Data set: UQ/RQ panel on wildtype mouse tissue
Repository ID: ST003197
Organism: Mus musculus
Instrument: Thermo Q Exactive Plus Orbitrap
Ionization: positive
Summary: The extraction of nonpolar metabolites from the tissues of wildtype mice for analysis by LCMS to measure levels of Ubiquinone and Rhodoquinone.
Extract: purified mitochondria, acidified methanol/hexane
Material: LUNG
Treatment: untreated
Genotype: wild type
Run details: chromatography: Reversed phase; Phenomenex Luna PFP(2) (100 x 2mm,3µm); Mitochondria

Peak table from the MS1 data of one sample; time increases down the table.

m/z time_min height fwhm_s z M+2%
924.724 5.52 4.4e4 6 - -
913.660 5.52 3.3e4 4 - -
744.537 5.52 3.1e4 6 - -
635.467 5.52 2.9e4 7 - -
853.757 5.52 2.3e4 14 - -
611.610 5.52 2.3e4 6 - -
799.731 5.52 1.8e4 9 - -
934.849 5.52 1.7e4 6 - -
965.690 5.53 5.3e4 6 1 52
883.688 5.53 3.3e4 6 - -
714.593 5.53 3.0e4 4 1 -
764.708 5.53 2.8e4 6 - -
878.773 5.53 2.6e4 6 1 -
822.753 5.53 2.2e4 13 - -
928.755 5.53 2.1e4 12 - -
908.816 5.53 1.9e4 6 - -
794.744 5.53 1.8e4 13 - -
799.715 5.53 1.7e4 30 - -
749.546 5.53 1.6e4 12 - -
792.753 5.54 2.2e4 25 - -
725.679 5.54 1.6e4 16 - -
790.572 5.54 1.5e4 14 - -
648.633 5.54 1.5e4 11 - -
781.713 5.54 1.5e4 6 - -
951.720 5.55 3.1e4 7 1 -
640.583 5.55 1.5e4 9 - -
810.714 5.55 1.5e4 6 - -
925.714 5.56 4.1e4 8 - -
679.678 5.56 3.3e4 6 - -
876.803 5.56 1.8e4 11 - -
666.662 5.56 1.5e4 4 - -
683.634 5.57 3.1e4 10 1 -
864.792 5.57 1.8e4 4 - -
818.606 5.58 6.1e4 7 1 -
744.565 5.58 1.8e4 3 - -
953.751 5.58 1.7e4 7 - -
790.701 5.59 2.3e4 4 - -
880.762 5.59 1.5e4 7 - -
685.642 5.60 2.0e4 6 - -
659.511 5.60 1.9e4 30 - -
881.769 5.60 1.8e4 11 - -
821.652 5.60 1.6e4 5 - -
816.717 5.61 3.4e4 7 - -
892.819 5.61 2.7e4 4 - -
748.714 5.61 2.6e4 17 - -
645.500 5.61 2.1e4 18 - -
711.589 5.61 1.7e4 5 1 -
874.681 5.62 3.0e4 4 - -
764.693 5.62 2.3e4 6 - -
905.625 5.62 1.6e4 6 - -
628.606 5.63 4.9e4 7 1 -
847.667 5.63 4.8e4 6 - -
975.742 5.63 4.3e4 4 1 -
863.627 5.63 3.2e4 9 1 -
917.674 5.63 2.8e4 9 - -
931.677 5.63 1.7e4 11 - -
769.629 5.63 1.6e4 6 - -
734.706 5.63 1.4e4 6 - -
844.741 5.64 2.9e4 9 - -
638.646 5.64 2.9e4 12 - -
710.513 5.64 2.8e4 80 - -
690.681 5.64 2.4e4 4 - -
984.276 5.64 2.2e4 33 - -
997.805 5.64 1.8e4 6 - -
806.756 5.64 1.6e4 36 1 -
866.795 5.65 3.3e4 10 - -
793.602 5.65 3.2e4 21 - -
991.713 5.65 2.7e4 13 1 -
622.655 5.65 2.7e4 6 1 -
755.691 5.65 2.6e4 11 1 -
777.582 5.65 1.9e4 16 - -
973.796 5.65 1.9e4 6 - -
694.679 5.65 1.8e4 6 - -
751.519 5.65 1.7e4 11 - -
996.809 5.65 1.7e4 10 - -
836.749 5.65 1.7e4 7 1 -
692.686 5.65 1.5e4 4 - -
804.604 5.65 1.4e4 18 - -
890.662 5.65 1.4e4 4 1 -
792.598 5.66 3.9e4 23 - -
810.551 5.66 2.4e4 9 - -
824.741 5.66 1.5e4 8 - -
797.732 5.66 1.5e4 5 1 -
610.611 5.67 5.2e4 16 1 -
898.763 5.67 4.3e4 19 - -
679.485 5.67 3.3e4 3 - -
965.698 5.67 2.8e4 6 - -
762.557 5.67 2.5e4 31 1 -
935.700 5.67 2.2e4 5 - -
834.737 5.67 2.1e4 5 1 -
940.762 5.67 1.4e4 9 - -
753.517 5.69 2.6e4 9 - -
914.785 5.69 2.5e4 16 - -
864.803 5.69 2.1e4 6 - -
820.760 5.69 2.0e4 6 - -
880.770 5.69 1.6e4 13 - -
741.672 5.69 1.6e4 23 - -
951.734 5.70 3.1e4 3 - -
918.840 5.70 2.5e4 9 - -
760.577 5.70 2.4e4 25 - -
857.754 5.70 1.8e4 7 - -
674.648 5.70 1.7e4 16 - -
846.750 5.70 1.6e4 8 - -
856.733 5.70 1.5e4 8 - -
786.596 5.70 1.5e4 7 - -
782.701 5.70 1.4e4 8 - -
606.539 5.71 2.1e4 5 1 -
981.739 5.71 1.9e4 2 - -
797.713 5.71 1.5e4 10 - -
882.757 5.71 1.5e4 8 - -
646.656 5.72 4.0e4 9 1 -
845.734 5.72 3.0e4 14 - -
913.725 5.72 2.5e4 12 - -
948.779 5.72 2.4e4 14 - -
847.653 5.72 2.0e4 3 - -
862.762 5.72 1.8e4 6 - -
876.819 5.72 1.8e4 16 - -
840.757 5.72 1.6e4 9 - -
919.717 5.73 4.6e4 10 - -
889.649 5.73 4.1e4 10 - -
872.750 5.73 4.0e4 14 - -
892.822 5.73 3.6e4 14 - -
723.500 5.73 2.7e4 15 - -
874.670 5.73 2.1e4 6 - -
755.697 5.73 1.7e4 14 - -
883.762 5.73 1.5e4 3 - -
790.581 5.73 1.4e4 8 - -
679.467 5.75 4.0e4 6 - -
937.725 5.75 3.1e4 14 - -
695.442 5.75 2.8e4 6 1 -
980.732 5.75 2.7e4 6 - -
972.814 5.75 2.4e4 6 1 -
886.727 5.75 1.7e4 7 - -
675.664 5.76 4.6e4 7 1 -
623.384 5.76 3.0e4 6 1 -
985.681 5.76 1.9e4 6 - -
887.716 5.76 1.8e4 6 - -
631.630 5.76 1.5e4 38 - -
693.697 5.77 4.9e4 6 1 -
911.709 5.77 4.5e4 19 1 -
675.668 5.77 3.7e4 7 1 20
720.729 5.77 2.9e4 22 1 -
879.592 5.77 2.6e4 6 - -
746.561 5.77 1.9e4 55 - -
835.566 5.77 1.9e4 3 - -
907.650 5.77 1.9e4 4 - -
699.408 5.77 1.9e4 28 - -
862.786 5.77 1.8e4 6 - -
944.705 5.77 1.8e4 4 - -
643.516 5.77 1.7e4 74 - -
820.771 5.77 1.6e4 12 - -
880.615 5.77 1.6e4 23 - -
864.777 5.78 6.0e4 12 - -
885.696 5.78 3.1e4 9 - -
796.525 5.78 2.7e4 10 - -
744.578 5.78 2.2e4 19 - -
693.466 5.78 1.7e4 39 - -
619.425 5.78 1.6e4 25 - -
853.758 5.78 1.5e4 7 - -
640.593 5.79 1.6e4 12 - -
865.792 5.80 3.2e4 10 1 -
790.771 5.80 1.6e4 7 - -
700.548 5.81 2.1e4 9 - -
882.772 5.81 2.0e4 7 - -
733.547 5.81 1.6e4 23 - -
610.626 5.82 4.4e4 6 - -
856.742 5.82 3.9e4 7 1 -
838.762 5.82 2.5e4 10 1 -
762.737 5.82 2.0e4 10 1 66
972.797 5.83 3.0e4 9 - -
830.746 5.83 1.8e4 4 - -
976.819 5.83 1.6e4 9 - -
793.601 5.84 2.8e4 7 - -
974.813 5.84 2.4e4 10 - -
912.727 5.84 2.1e4 5 - -
762.568 5.84 2.0e4 4 - -
844.732 5.84 1.9e4 5 - -
744.582 5.84 1.9e4 27 - -
825.741 5.84 1.6e4 7 - -
764.561 5.84 1.4e4 18 - -
863.624 5.84 1.4e4 5 - -
935.698 5.85 2.0e4 4 - -
957.656 5.85 1.8e4 4 - -
945.725 5.85 1.7e4 10 - -
918.692 5.85 1.7e4 3 - -
881.786 5.85 1.6e4 7 - -
916.667 5.86 5.6e4 6 - -
983.672 5.86 3.3e4 7 1 63
889.662 5.86 3.2e4 8 - -
885.708 5.86 2.8e4 14 - -
638.651 5.86 2.0e4 18 - -
645.497 5.86 1.9e4 4 - -
975.789 5.86 1.6e4 4 - -
955.780 5.86 1.4e4 6 - -
973.807 5.87 2.2e4 13 - -
776.750 5.87 1.8e4 15 - -
686.202 5.87 1.5e4 28 - -
636.670 5.88 5.2e4 6 1 -
944.691 5.88 2.9e4 12 - -
665.584 5.88 2.6e4 11 - -
648.473 5.88 1.8e4 11 - -
874.680 5.89 1.9e4 3 - -
643.612 5.89 1.7e4 12 - -
882.778 5.90 1.7e4 12 - -
977.761 5.90 1.5e4 12 - -
621.631 5.91 3.0e4 10 1 -
760.577 5.91 2.3e4 6 1 -
858.669 5.91 1.6e4 6 - -
625.399 5.92 4.2e4 99 - -
635.463 5.92 3.2e4 36 - -
605.410 5.92 2.2e4 54 - -
738.542 5.92 1.9e4 55 - -
835.564 5.92 1.8e4 6 - -
913.724 5.93 2.6e4 26 - -
861.683 5.93 2.4e4 6 - -
791.555 5.93 2.3e4 22 - -
762.562 5.93 2.1e4 10 - -
862.671 5.94 2.9e4 4 - -
792.585 5.94 2.9e4 6 1 -
810.546 5.94 2.3e4 13 - -
703.404 5.94 2.0e4 5 - -
881.634 5.94 1.7e4 11 - -
940.789 5.94 1.4e4 7 - -
622.434 5.94 1.4e4 43 - -
839.644 5.95 5.7e4 6 - -
640.595 5.95 1.5e4 6 - -
873.775 5.96 4.2e4 9 - -
732.557 5.96 2.7e4 25 - -
660.670 5.96 2.7e4 9 1 -
813.618 5.96 2.1e4 7 - -
914.759 5.96 1.6e4 4 - -
840.664 5.97 4.1e4 6 1 -
959.682 5.97 4.1e4 8 1 61
678.677 5.97 4.1e4 10 1 -
907.647 5.97 3.5e4 11 - -
797.663 5.97 3.3e4 8 - -
814.637 5.97 2.5e4 10 1 -
847.770 5.97 2.3e4 8 - -
685.219 5.97 1.8e4 4 - -
880.770 5.97 1.8e4 10 - -
610.624 5.98 5.0e4 11 - -
792.722 5.98 4.1e4 7 1 -
616.466 5.98 3.6e4 300 1 -
669.423 5.98 3.2e4 31 - -
935.673 5.98 3.0e4 7 - -
813.629 5.98 2.7e4 7 - -
874.794 5.98 2.4e4 12 - -
853.744 5.98 2.4e4 29 - -
909.668 5.98 2.3e4 8 - -
881.613 5.98 1.8e4 6 - -
705.512 5.98 1.6e4 37 - -
832.636 5.98 1.6e4 9 - -
821.759 5.98 1.4e4 7 1 -
797.673 5.99 3.2e4 9 1 -
750.532 5.99 2.9e4 18 - -
767.532 5.99 1.9e4 41 - -
790.756 5.99 1.7e4 8 - -
763.553 5.99 1.5e4 37 - -
614.486 6.00 3.5e4 151 - -
934.659 6.00 2.7e4 9 - -
766.695 6.00 1.7e4 4 - -
736.712 6.00 1.6e4 5 1 -
877.713 6.01 4.9e4 9 - -
933.669 6.01 4.7e4 10 - -
894.686 6.01 3.9e4 7 - -
848.806 6.01 2.2e4 17 - -
787.621 6.01 1.9e4 15 - -
946.733 6.01 1.7e4 9 - -
719.545 6.01 1.5e4 14 2 -
780.154 6.03 3.6e4 6 - -
781.154 6.03 3.3e4 6 1 -
788.611 6.03 2.8e4 111 1 -
721.498 6.03 1.7e4 8 - -
941.756 6.03 1.5e4 4 - -
841.672 6.03 1.4e4 7 - -
741.672 6.03 1.4e4 15 - -
779.152 6.04 4.3e4 6 - -
817.453 6.04 3.7e4 62 - -
835.573 6.05 1.9e4 30 1 -
775.575 6.05 1.9e4 33 - -
915.704 6.05 1.8e4 6 - -
656.525 6.05 1.8e4 11 - -
940.769 6.05 1.7e4 6 - -
619.431 6.05 1.7e4 6 - -
607.386 6.05 1.6e4 6 - -
972.793 6.06 2.6e4 5 - -
908.798 6.06 1.9e4 4 - -
774.588 6.06 1.9e4 22 - -
836.739 6.06 1.9e4 5 - -
760.458 6.06 1.7e4 6 - -
848.812 6.06 1.5e4 6 - -
647.456 6.06 1.4e4 6 - -
810.685 6.08 3.1e4 7 - -
883.762 6.08 1.6e4 16 - -
645.497 6.08 1.4e4 4 - -
939.740 6.10 2.2e4 8 - -
601.475 6.10 2.0e4 15 - -
887.714 6.10 1.5e4 6 - -
937.723 6.12 4.2e4 10 1 -
974.813 6.12 2.8e4 16 1 -
926.808 6.12 1.8e4 6 - -
689.531 6.12 1.7e4 6 - -
892.686 6.13 3.5e4 7 - -
792.595 6.13 3.1e4 22 - -
986.696 6.13 2.2e4 4 1 -
772.637 6.14 2.6e4 13 1 -
720.732 6.14 2.4e4 9 - -
725.681 6.14 2.1e4 12 - -
634.569 6.15 2.4e4 6 1 -
731.494 6.15 2.1e4 17 - -
884.788 6.16 2.8e4 7 - -
635.455 6.16 2.7e4 4 - -
892.814 6.16 2.6e4 5 - -
865.664 6.16 2.1e4 4 - -
909.672 6.16 1.9e4 5 - -
941.749 6.16 1.7e4 17 - -
714.588 6.17 3.3e4 7 - -
631.550 6.17 2.9e4 7 - -
959.680 6.17 2.2e4 13 1 -
889.714 6.17 2.0e4 8 - -
883.684 6.17 1.9e4 7 - -
905.694 6.17 1.9e4 4 1 -
601.463 6.17 1.7e4 10 - -
721.723 6.17 1.4e4 10 - -
771.637 6.18 4.8e4 14 - -
884.779 6.18 3.5e4 8 - -
975.797 6.18 2.4e4 10 - -
885.769 6.18 2.1e4 4 - -
721.495 6.18 1.9e4 17 - -
845.748 6.18 1.5e4 5 - -
858.773 6.19 3.8e4 6 1 -
832.761 6.19 2.2e4 6 1 -
947.724 6.19 1.7e4 7 - -
865.674 6.20 2.1e4 4 - -
767.526 6.20 1.8e4 9 - -
648.476 6.20 1.5e4 6 - -
880.729 6.21 4.4e4 6 1 -
863.706 6.21 4.4e4 5 - -
885.664 6.21 2.5e4 4 - -
864.697 6.21 2.3e4 6 - -
684.573 6.21 2.0e4 13 - -
793.601 6.22 2.1e4 16 - -
930.754 6.22 2.0e4 2 - -
751.522 6.22 2.0e4 4 - -
806.742 6.22 1.8e4 7 - -
727.583 6.23 1.7e4 6 - -
712.614 6.24 1.6e4 11 - -
976.825 6.25 2.1e4 13 - -
613.553 6.25 1.9e4 6 - -
732.723 6.25 1.4e4 12 1 -
656.517 6.25 1.4e4 6 - -
742.617 6.26 2.1e4 12 - -
703.414 6.26 1.9e4 29 - -
728.588 6.26 1.9e4 7 - -
733.546 6.26 1.9e4 26 - -
912.730 6.26 1.5e4 9 - -
862.820 6.26 1.5e4 15 - -
814.643 6.26 1.4e4 11 - -
626.579 6.27 3.4e4 24 1 -
635.464 6.27 3.1e4 12 - -
750.530 6.27 2.2e4 6 - -
947.721 6.27 2.2e4 5 - -
876.665 6.27 1.8e4 7 - -
690.520 6.27 1.6e4 25 - -
648.460 6.27 1.5e4 5 - -
951.832 6.28 3.7e4 10 1 -
985.692 6.28 3.1e4 9 1 63
892.824 6.28 1.5e4 7 - -
613.610 6.29 5.3e4 11 - -
654.608 6.29 4.9e4 41 - -
642.607 6.29 2.8e4 23 - -
767.535 6.29 1.9e4 12 - -
762.563 6.29 1.8e4 26 - -
972.727 6.29 1.7e4 9 - -
834.794 6.29 1.5e4 26 - -
692.613 6.30 3.3e4 16 - -
935.693 6.30 2.9e4 11 - -
956.754 6.30 2.0e4 8 - -
655.611 6.32 2.5e4 40 - -
642.509 6.32 2.3e4 12 - -
767.525 6.33 1.8e4 9 - -
644.497 6.34 5.2e4 208 1 -
637.595 6.35 2.1e4 23 - -
698.654 6.35 1.7e4 7 - -
832.630 6.35 1.6e4 9 - -
761.580 6.35 1.5e4 17 - -
601.515 6.36 3.9e4 3 1 -
855.756 6.36 2.5e4 15 - -
659.513 6.36 1.6e4 86 - -
680.609 6.36 1.5e4 14 - -
810.550 6.37 2.7e4 152 1 -
713.445 6.37 2.5e4 10 - -
762.776 6.37 2.4e4 9 1 -
661.503 6.37 2.2e4 46 - -
650.647 6.37 1.9e4 6 - -
913.711 6.37 1.9e4 6 - -
777.579 6.37 1.6e4 12 - -
647.466 6.37 1.6e4 7 - -
703.532 6.37 1.5e4 45 - -
626.397 6.37 1.5e4 24 - -
